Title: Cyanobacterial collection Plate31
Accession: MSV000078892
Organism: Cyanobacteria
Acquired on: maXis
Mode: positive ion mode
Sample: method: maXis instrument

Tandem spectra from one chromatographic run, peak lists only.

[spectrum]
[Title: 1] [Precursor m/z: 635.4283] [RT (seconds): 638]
mass/charge,rel_int
635.4282,1000
226.9526,166
158.9628,106
362.9295,102
633.4186,80
430.9079,76
211.2267,59
379.2430,59
169.1053,56
239.1189,51
447.8919,50
85.9452,49
315.2263,49
133.1059,46
228.9503,46
454.0583,46
632.9310,46
347.2219,45
355.2111,45
370.2049,43
631.5848,43
129.0659,42
226.8831,42
378.2398,42
477.7784,42
599.3948,42
212.0924,41
227.9636,41
343.3167,41
566.8947,41
414.1126,40
567.8665,40
632.4604,40
205.1134,39
213.8234,39
352.4184,39

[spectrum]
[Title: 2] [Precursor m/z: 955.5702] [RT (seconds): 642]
mass/charge,rel_int
955.5703,1000
953.6786,88
438.3773,75
622.8269,75
950.6619,73
469.2723,68
551.2384,68
753.8489,68
577.4005,67
640.4431,67
714.9441,67
362.9191,65
441.2865,65
483.7433,65
505.2196,65
702.8644,65
522.3934,64
938.5324,64
412.2797,62
454.2106,62
534.3471,62
697.6276,61
757.6678,61
916.5424,61
927.8988,61
553.7552,59
676.0864,59
751.5174,59
362.2408,58
651.8409,58
695.4425,58
498.8899,56
633.3311,56
717.4047,56
522.5754,55
695.4005,55

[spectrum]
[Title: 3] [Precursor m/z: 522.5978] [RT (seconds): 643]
mass/charge,rel_int
522.5955,1000
320.8480,55
270.3159,52
226.9519,51
200.1663,41
520.3359,41
274.0912,38
134.9559,37
185.8988,36
162.9102,35
519.8492,35
318.8868,34
389.1746,33
389.8541,33
509.7569,33
227.7982,32
441.3041,32
520.8365,32
140.1493,31
276.3297,31
333.2068,31
480.4921,31
92.8979,29
380.8489,29
458.2661,29
519.2731,29
198.0884,28
325.2263,28
334.3630,28
388.8409,28
482.2168,28
356.7846,28
519.5407,28
264.9008,27
271.3107,27
144.9850,26

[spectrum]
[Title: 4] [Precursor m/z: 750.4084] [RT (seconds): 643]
mass/charge,rel_int
709.3799,1000
711.3800,812
710.3790,608
747.5349,273
472.1830,184
468.1521,180
748.4056,167
226.9492,149
693.3624,147
747.4041,141
747.4615,136
442.8663,130
171.1143,128
712.3652,128
750.4041,117
309.2826,108
690.6956,108
136.9633,106
153.0799,106
617.4044,104
693.4757,104
713.3880,102
405.2662,97
496.9910,97
701.9341,97
719.4639,97
683.7148,93
486.3820,91
747.6970,91
174.1056,89
189.0812,89
346.7916,89
209.1346,87
466.5287,87
505.1972,87
588.7612,87

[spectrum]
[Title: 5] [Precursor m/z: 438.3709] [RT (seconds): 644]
mass/charge,rel_int
438.3709,1000
371.1595,107
367.2802,67
405.9668,67
185.8761,64
177.9843,62
208.0792,61
128.1514,57
417.0042,56
322.0963,54
435.2234,54
217.1973,51
394.9073,51
390.7458,50
266.2462,49
253.8618,47
216.9246,44
318.2574,44
324.9709,44
366.3617,41
436.3474,40
193.8703,39

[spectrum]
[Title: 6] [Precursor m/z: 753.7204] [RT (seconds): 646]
mass/charge,rel_int
388.3538,1000
709.3762,576
711.3785,436
389.3543,255
710.3826,247
712.3736,197
693.3380,83
226.9616,70
751.4512,66
749.4922,64
488.1902,61
694.3427,57
390.3639,54
158.9594,53
653.2995,52
695.3376,51
203.0256,50
352.8914,50
488.3925,50
512.3689,48
671.5375,47
277.1696,44
455.3336,44
666.4362,43
320.8575,42
689.5165,42
389.2359,41
451.8832,41
683.5197,41
273.2143,40
362.9253,40
404.4557,40
524.2216,40
750.5020,40
174.9331,39
472.1722,39

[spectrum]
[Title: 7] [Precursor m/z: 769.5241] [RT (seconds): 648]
mass/charge,rel_int
769.5223,1000
226.9517,287
158.9636,185
362.9281,174
498.8992,170
766.5070,148
470.1762,99
131.0858,91
194.9961,88
227.9632,83
164.0755,80
499.9185,80
495.8109,79
633.9966,77
252.8768,76
414.7844,76
430.9122,73
329.2409,71
738.3062,71
289.1727,69
374.7904,69
724.4951,69
766.6337,69
388.3570,68
587.1824,68
354.8541,66
228.9529,65
372.2518,65
383.1980,65
463.8466,65
588.6398,65
722.5143,65
724.3879,65
146.1158,63
388.8522,63
648.0651,63

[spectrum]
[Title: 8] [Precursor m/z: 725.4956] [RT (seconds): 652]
mass/charge,rel_int
725.4973,1000
226.9513,246
470.1774,220
685.4407,180
469.1955,176
723.6035,172
468.1653,154
721.5057,152
723.3934,139
723.4951,139
722.4362,121
722.3884,116
722.5311,116
158.9654,112
644.7930,112
659.8490,108
138.1353,106
660.3143,103
431.2772,99
494.2978,99
403.3539,94
469.1681,94
686.0337,94
174.0928,90
317.9962,90
204.1114,88
391.3297,86
672.7125,86
177.1416,84
322.8695,83
320.8659,81
502.4908,81
156.1388,79
191.0570,79
270.9778,79
424.1811,79

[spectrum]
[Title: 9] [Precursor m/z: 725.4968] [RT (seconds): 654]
mass/charge,rel_int
725.4946,1000
216.9253,130
226.9532,106
470.1687,99
320.8640,91
722.4020,81
721.5168,79
468.1666,74
685.4358,72
472.1748,66
723.6025,65
252.8800,57
298.8304,56
441.3415,56
722.4698,55
362.9390,53
287.3249,52
329.2046,52
442.3489,51
259.0832,50
524.8484,50
709.1769,49
115.0605,48
277.0880,48
292.9693,48
541.8032,46
667.7859,46
249.1062,45
329.2485,45
447.2644,45
474.7856,45
625.4027,45
135.1202,44
243.0185,44
718.1302,44
142.0549,43

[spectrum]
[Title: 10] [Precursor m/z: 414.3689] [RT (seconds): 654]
mass/charge,rel_int
414.3711,1000
371.1652,80
376.3554,80
371.7726,71
379.0181,59
357.1457,58
130.1580,57
202.0521,52
388.1115,51
412.3296,51
379.2777,49
411.3065,49
393.2608,48
222.9313,47
243.9342,47
390.1648,47
160.9727,46
412.2701,46
412.3607,46
245.0705,45
246.2590,45
389.1669,43
374.3433,42

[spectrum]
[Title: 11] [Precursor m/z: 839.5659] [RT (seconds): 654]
mass/charge,rel_int
839.5670,1000
226.9495,309
566.8811,259
837.6352,132
158.9631,123
183.1111,115
287.1664,100
565.2208,100
702.8395,98
430.8918,96
837.5280,96
311.9450,95
362.9180,95
409.2587,88
211.2266,86
217.0982,86
430.9196,86
123.0773,84
795.8945,84
308.9014,83
628.4275,83
309.2758,81
240.2466,79
364.2096,79
634.8929,78
644.2668,78
828.8330,78
166.0625,76
503.2508,76
353.1023,74
724.5660,74
466.5536,73
481.2080,73
294.9431,71
399.1913,71
472.9395,71

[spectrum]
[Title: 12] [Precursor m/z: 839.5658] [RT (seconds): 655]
mass/charge,rel_int
839.5623,1000
226.9508,406
702.8593,100
566.8885,80
634.8702,76
503.2350,67
158.9618,66
567.8830,66
304.2316,65
565.2446,63
218.9110,61
448.3045,61
364.9328,60
525.3038,60
798.1523,60
455.3138,58
759.5366,58
261.1436,57
430.9110,57
362.9084,55
458.3297,55
230.9902,54
414.3658,54
607.4017,54
772.4521,54
566.2448,53
836.5304,53
295.2079,52
496.2988,52
589.3743,52
302.8585,51
343.1798,51
610.6876,51
498.8945,50
637.4443,50
734.2456,50

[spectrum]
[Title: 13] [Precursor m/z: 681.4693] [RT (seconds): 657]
mass/charge,rel_int
681.4720,1000
226.9575,64
677.4242,62
569.3390,50
565.3494,46
403.2468,45
548.4653,44
243.9365,43
272.0713,42
375.9007,42
547.0027,42
666.4529,41
343.9061,40
502.9308,40
323.0364,38
678.5298,38
373.2468,38
382.1349,38
460.4108,38
413.0107,37
229.1123,36
209.1515,35
467.1096,35
227.9510,35
254.8617,35
549.4491,35
615.4569,35
678.3928,35
459.2670,34
170.9995,33
254.0680,33
289.2097,33
439.1310,33
598.3217,33
651.3011,33
252.8861,31

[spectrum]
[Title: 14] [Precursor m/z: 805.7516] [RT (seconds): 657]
mass/charge,rel_int
414.3681,1000
415.3727,294
226.9541,120
430.9409,101
417.3782,74
151.8288,66
231.1805,65
362.9298,64
416.3818,62
508.3459,59
736.8247,59
158.9628,58
418.3790,57
665.4155,57
237.1588,56
413.2640,56
712.0773,56
95.8968,55
711.3818,55
107.9667,53
328.2332,53
275.1295,52
735.0214,51
802.5034,51
227.9630,50
503.3103,50
208.9961,49
312.6688,49
439.5147,49
357.0467,48
373.2083,48
410.1842,48
501.2674,48
575.4547,48
415.1380,47
417.3498,47

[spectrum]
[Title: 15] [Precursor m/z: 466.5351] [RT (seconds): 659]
mass/charge,rel_int
466.5349,1000
329.2449,51
385.0952,48
464.2257,44
226.9606,42
270.2798,42
367.3658,42
464.4142,42
339.3903,41
423.2802,41
366.8739,40
433.3549,40
159.9646,39
184.8960,38
268.2517,38
428.7230,38
242.2792,37
463.3905,37
249.2198,36
222.0705,35
464.3707,34
464.3266,33

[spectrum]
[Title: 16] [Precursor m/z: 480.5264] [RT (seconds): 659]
mass/charge,rel_int
228.2308,1000
477.3193,880
257.2737,826
256.2676,804
284.3040,609
156.1539,598
291.1741,598
164.1194,576
228.2857,576
159.1174,554
285.3083,554
340.3552,554
226.9585,533
270.3059,522
243.8357,511
457.1177,489
478.2927,467
261.1316,456
280.1050,456
386.4517,446
401.1550,446
442.9573,435
478.3955,424
183.1924,402
312.3361,402
441.2876,402
338.2473,391
478.8065,391
225.2198,380
449.0518,380
414.3710,348

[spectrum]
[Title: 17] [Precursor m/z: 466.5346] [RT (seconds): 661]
mass/charge,rel_int
466.5334,1000
242.2803,77
270.3125,64
464.5302,60
149.0297,56
407.2570,55
412.0667,55
431.3479,52
185.0585,48
158.9669,47
231.8842,47
433.3812,47
214.2533,45
314.1113,45
329.2372,45
440.4477,45
235.1322,44
456.8455,44
464.3947,41
56.9843,39
161.1322,39
433.0650,39
433.2266,39
463.3820,27

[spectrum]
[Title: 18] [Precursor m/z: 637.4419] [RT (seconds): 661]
mass/charge,rel_int
637.4454,1000
226.9527,133
635.4582,120
430.9134,110
634.4127,84
362.9302,83
633.4153,65
158.9653,62
227.0965,57
307.6650,50
635.4085,50
577.8182,47
498.8963,46
606.8839,45
635.3328,45
223.0923,44
363.9302,44
571.4444,44
431.9078,43
525.3212,43
106.9515,41
146.1043,41
570.4220,41
232.1207,40
341.3510,40
423.3949,40
431.2859,40
466.2863,40
247.1192,39
286.1763,39
528.3205,39
568.4073,39
432.3033,38
598.4462,38
634.4658,38
113.0331,37

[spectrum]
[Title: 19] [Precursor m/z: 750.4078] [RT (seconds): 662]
mass/charge,rel_int
709.3777,1000
711.3802,588
710.3810,517
712.3823,220
713.3840,59
653.3273,54
695.3610,54
226.9488,50
693.3440,50
750.4122,43

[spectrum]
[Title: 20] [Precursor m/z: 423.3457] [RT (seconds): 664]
mass/charge,rel_int
423.3420,1000
226.9552,120
351.0435,80
269.9413,73
216.9244,69
247.0990,61
309.3482,61
305.1445,60
421.3479,57
144.0921,55
420.2655,51
113.8486,50
189.0040,50
285.2530,50
420.3419,50
319.0493,48
357.1475,43
421.2309,43

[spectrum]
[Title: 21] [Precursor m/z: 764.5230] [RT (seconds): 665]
mass/charge,rel_int
764.5195,1000
488.3120,984
489.3165,289
256.1694,234
761.5983,150
226.9527,113
183.1096,101
480.5173,98
490.2987,94
294.9409,89
500.3837,83
139.1800,79
236.1438,74
697.4278,71
328.2187,68
428.1154,68
629.7787,67
76.9671,66
432.8932,66
762.5823,66
352.8867,63
133.0963,62
167.0716,62
208.1683,62
115.0474,60
238.1670,60
395.0735,60
454.3455,60
498.6507,60
530.8324,60
254.1600,59
257.1707,59
297.1187,59
695.4516,59
181.1049,58
689.9412,58

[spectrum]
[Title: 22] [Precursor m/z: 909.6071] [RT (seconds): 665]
mass/charge,rel_int
909.6002,1000
702.8759,238
226.9476,234
566.8948,208
905.5518,185
498.9044,181
905.5748,166
414.3734,148
522.5952,143
135.0829,135
537.2150,132
430.9314,128
654.3776,121
387.2993,119
191.1031,115
303.0001,115
907.5651,115
293.0981,108
600.8460,106
632.2901,106
770.8489,104
165.0915,102
505.1381,102
550.2523,102
496.4532,99
907.5106,97
158.9664,95
269.7455,95
294.9272,95
508.5837,95
515.7180,95
537.3221,95
832.5537,95
345.7650,91
489.2690,91
523.2388,91

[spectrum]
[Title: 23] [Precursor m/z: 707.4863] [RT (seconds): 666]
mass/charge,rel_int
707.4841,1000
595.3595,19
432.2751,18
226.9526,18
158.9654,17
703.5269,16
705.4650,16
705.5809,15
364.9420,15
689.0788,14
596.3760,14
703.5999,14
371.1597,13
421.2620,13
279.1263,13
546.2953,13
672.4364,13
705.4092,13
282.1390,12
431.2809,12
498.9133,12
339.8104,11
499.9225,11
381.3027,11
193.0864,11
567.3721,11
269.1443,11
345.1694,11
385.2166,11
361.0251,10
378.2194,10
402.8889,10
470.9283,10
687.2672,10
578.2604,10
148.0321,10

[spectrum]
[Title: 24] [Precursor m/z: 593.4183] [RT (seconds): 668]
mass/charge,rel_int
593.4175,1000
497.2828,284
441.2049,114
498.2817,93
590.4048,87
591.3942,74
524.8339,65
591.3354,64
341.2027,59
173.1011,58
157.0973,56
282.3098,53
338.2131,53
456.9501,51
554.3589,51
552.6733,50
250.8743,49
414.3711,49
158.0617,48
318.0163,48
197.1985,47
252.8737,47
559.0219,47
591.4869,47
340.8903,46
233.1974,45
282.2798,45
527.6554,45
515.4067,43
548.8666,43
574.4578,43
243.9343,42
388.8719,41
456.8097,41
461.4537,41
466.2373,41

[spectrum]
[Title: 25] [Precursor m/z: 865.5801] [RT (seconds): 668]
mass/charge,rel_int
865.5788,1000
226.9512,214
362.9205,86
216.9307,67
437.1858,66
502.2308,62
860.8841,57
862.6331,57
313.1655,55
438.4892,55
211.1193,53
279.7375,53
340.1521,53
687.8680,52
862.4849,51
172.1127,50
415.1818,50
589.2002,50
320.8798,49
522.5248,49
862.4323,49
863.4963,48
146.1062,47
217.1184,47
628.4215,47
724.1198,47
863.8531,47
587.2255,46
223.0796,45
294.9275,45
321.8538,45
355.3942,45
540.2376,45
563.3027,45
652.1248,45
851.5663,45

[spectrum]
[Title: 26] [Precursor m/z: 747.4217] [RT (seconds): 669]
mass/charge,rel_int
709.3821,1000
710.3868,448
679.4315,385
711.3793,320
680.4389,175
744.5202,67
693.3425,65
226.9547,61
745.5620,59
694.3517,50
653.3180,48
681.4363,47
331.1425,45
743.4937,45
709.1229,42
243.9343,39
679.5183,39
631.4479,37
343.8732,36
381.0661,35
653.1315,35
318.8758,34
498.8957,34
414.3589,33
320.8727,33
654.3200,33
709.2750,33
252.8859,32
569.2891,32
706.4040,32
366.9869,31
146.1206,31
321.8788,31

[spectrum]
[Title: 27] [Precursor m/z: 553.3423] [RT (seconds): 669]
mass/charge,rel_int
497.2794,1000
498.2815,334
441.2132,138
499.2828,69
442.2188,60
553.3478,35
550.6218,33
196.1217,33
216.9188,31

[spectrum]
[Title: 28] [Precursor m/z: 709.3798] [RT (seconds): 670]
mass/charge,rel_int
707.4841,1000
247.8382,94
345.2620,94
705.4336,91
566.6705,85
200.9527,83
501.4101,83
357.2386,81
431.2783,81
472.8005,81
568.3488,81
559.4497,78
475.4139,77
705.4949,77
348.1265,75
263.1282,73
98.9416,72
430.8914,70
474.3640,70
342.2141,69
351.2341,69
460.3744,69
584.6866,69
641.3690,69
706.5331,69
298.2038,67
307.1193,67
447.8824,67
256.1629,65
467.6690,65
670.3378,65
706.4272,65
357.1934,64
475.3658,64
495.7884,64
644.4017,64

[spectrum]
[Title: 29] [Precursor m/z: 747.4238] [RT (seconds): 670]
mass/charge,rel_int
709.3802,1000
710.3813,500
711.3788,200
679.4289,143
745.5282,76
680.4225,73
695.3444,63
693.3509,45
694.3481,41
687.4395,40
744.5126,40
362.9564,36
649.6312,34
200.9555,34
347.2025,34
427.2265,34
469.8666,33
623.2033,33
243.9404,32
253.8746,31
733.5169,31
197.0782,30
226.9471,30
316.0776,30
542.9421,30
709.5410,30
710.4927,30

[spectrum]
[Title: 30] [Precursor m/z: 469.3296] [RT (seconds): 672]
mass/charge,rel_int
469.3312,1000
466.5365,828
467.5367,634
129.9857,90
402.9626,79
226.9464,73
252.9916,73
318.0064,70
65.0743,69
131.0794,67
242.2811,66
293.9825,64
172.1185,63
467.2707,63
311.2008,61
257.0725,60
450.3262,60
279.8916,58
352.8000,58
451.4799,58
249.2197,57
270.3124,57
299.9929,57
467.0642,57
466.8277,55
179.1260,52
